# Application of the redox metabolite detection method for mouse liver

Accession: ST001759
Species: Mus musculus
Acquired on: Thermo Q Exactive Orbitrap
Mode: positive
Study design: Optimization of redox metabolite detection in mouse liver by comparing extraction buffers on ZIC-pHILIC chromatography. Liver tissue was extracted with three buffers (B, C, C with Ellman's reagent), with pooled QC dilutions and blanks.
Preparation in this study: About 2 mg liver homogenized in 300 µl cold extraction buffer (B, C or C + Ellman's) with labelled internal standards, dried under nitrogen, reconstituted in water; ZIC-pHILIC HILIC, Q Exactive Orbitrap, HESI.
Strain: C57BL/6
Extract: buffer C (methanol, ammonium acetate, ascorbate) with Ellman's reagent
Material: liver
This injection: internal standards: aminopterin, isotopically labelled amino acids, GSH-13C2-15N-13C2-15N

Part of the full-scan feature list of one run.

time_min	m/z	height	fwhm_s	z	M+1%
12.77	186.912	5.4e4	85	-	-
12.77	209.154	3.5e4	42	-	-
12.77	179.064	3.3e4	72	-	-
12.77	128.071	3.0e4	79	-	-
12.77	139.087	2.9e4	13	-	-
12.77	611.184	2.9e4	83	-	-
12.77	117.102	2.8e4	15	-	-
12.77	237.170	2.7e4	59	-	-
12.77	374.903	2.6e4	20	-	-
12.77	408.272	2.5e4	9	-	-
12.77	170.118	2.5e4	13	-	-
12.80	343.074	5.5e4	13	-	-
12.80	664.462	3.9e4	53	-	-
12.80	438.379	3.2e4	35	-	-
12.80	265.180	3.0e4	48	-	-
12.80	217.107	3.0e4	13	-	-
12.80	280.105	2.8e4	11	-	-
12.80	198.112	2.7e4	9	-	-
12.80	758.219	2.5e4	11	-	-
12.84	200.165	3.5e4	81	-	-
12.84	232.169	3.3e4	55	-	-
12.84	142.086	3.2e4	86	-	-
12.84	82.014	3.1e4	98	-	-
12.84	171.959	2.9e4	9	-	-
12.84	374.062	2.9e4	13	-	-
12.84	177.087	2.8e4	15	-	-
12.84	226.097	2.7e4	9	-	-
12.84	350.326	2.6e4	11	-	-
12.84	188.129	2.5e4	15	-	-
12.88	70.065	1.1e5	18	-	-
12.88	407.269	8.5e4	211	-	-
12.88	253.097	5.7e4	20	-	-
12.88	252.063	5.1e4	22	-	-
12.88	448.290	3.4e4	55	-	-
12.88	120.044	3.1e4	44	-	-
12.88	317.000	3.0e4	18	-	-
12.88	140.118	2.7e4	11	-	-
12.88	394.352	2.6e4	11	-	-
12.88	308.091	2.5e4	20	-	-
12.91	139.018	1.8e5	18	-	-
